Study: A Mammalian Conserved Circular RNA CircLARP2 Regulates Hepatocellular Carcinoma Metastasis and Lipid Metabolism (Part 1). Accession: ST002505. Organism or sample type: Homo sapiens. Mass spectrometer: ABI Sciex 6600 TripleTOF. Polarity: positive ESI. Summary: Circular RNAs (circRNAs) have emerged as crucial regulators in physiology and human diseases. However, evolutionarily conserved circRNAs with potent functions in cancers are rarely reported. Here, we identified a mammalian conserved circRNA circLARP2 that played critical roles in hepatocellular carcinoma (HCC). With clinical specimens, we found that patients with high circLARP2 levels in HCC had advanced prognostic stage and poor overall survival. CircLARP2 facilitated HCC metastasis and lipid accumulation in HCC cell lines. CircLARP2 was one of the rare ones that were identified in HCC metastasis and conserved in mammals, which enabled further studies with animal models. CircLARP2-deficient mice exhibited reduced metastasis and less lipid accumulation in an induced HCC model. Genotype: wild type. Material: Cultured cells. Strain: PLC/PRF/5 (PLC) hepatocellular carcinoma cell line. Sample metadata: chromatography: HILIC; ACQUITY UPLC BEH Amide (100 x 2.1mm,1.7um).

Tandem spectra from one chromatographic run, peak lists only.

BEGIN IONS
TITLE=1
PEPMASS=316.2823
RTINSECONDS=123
57.0685 50
67.0558 50
69.0648 50
81.0454 50
81.0669 50
83.0809 50
87.0216 50
109.1051 50
116.0659 50
116.0750 50
212.2303 50
212.2426 100
256.0848 50
256.1118 100
END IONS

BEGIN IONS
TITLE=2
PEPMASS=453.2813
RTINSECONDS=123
133.0777 100
210.1698 100
END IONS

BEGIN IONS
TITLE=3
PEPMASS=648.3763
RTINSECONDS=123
133.0842 100
177.1082 50
184.0666 100
445.1698 50
564.3464 50
589.2174 50
631.3370 100
END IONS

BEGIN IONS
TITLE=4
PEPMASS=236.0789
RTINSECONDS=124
56.0455 25
115.1245 25
136.0574 25
165.0653 100
END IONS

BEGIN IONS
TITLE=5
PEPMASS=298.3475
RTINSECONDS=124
61.0089 4
75.0247 4
136.0623 100
END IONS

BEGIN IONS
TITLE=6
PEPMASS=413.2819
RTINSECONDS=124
61.0111 17
67.0511 17
81.0669 17
85.0248 17
95.0836 33
97.0130 17
116.0522 17
136.0541 17
252.2626 33
252.2827 33
310.2312 33
310.2584 100
310.2931 33
413.2872 33
END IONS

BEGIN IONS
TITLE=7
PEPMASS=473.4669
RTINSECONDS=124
228.2137 20
228.2328 100
256.2645 40
256.2825 40
END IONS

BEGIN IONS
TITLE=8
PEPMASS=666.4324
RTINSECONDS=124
184.0664 100
666.4417 100
END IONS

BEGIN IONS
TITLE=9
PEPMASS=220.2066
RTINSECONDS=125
60.0468 33
69.0332 33
72.0807 33
97.0227 33
98.0914 33
108.0858 67
118.0697 33
130.0555 33
130.0667 100
132.0745 33
145.0813 67
157.0744 100
185.0668 67
205.1598 67
END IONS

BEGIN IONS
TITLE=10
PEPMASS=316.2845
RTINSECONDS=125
58.0621 100
69.0624 50
81.0719 50
104.9993 50
131.0703 50
212.2404 100
256.0756 50
256.1003 50
263.1168 50
299.1131 50
END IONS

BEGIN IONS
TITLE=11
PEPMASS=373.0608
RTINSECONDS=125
87.0307 67
112.0321 33
116.0522 67
130.0443 33
162.0175 33
212.2322 67
253.1942 33
270.2118 100
355.0859 33
END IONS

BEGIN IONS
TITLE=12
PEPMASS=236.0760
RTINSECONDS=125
57.0674 14
59.0471 14
72.0748 14
86.0972 14
87.0412 14
95.0439 14
96.0549 14
114.1226 14
115.1291 27
120.0384 14
136.0591 14
164.0523 14
165.0582 100
END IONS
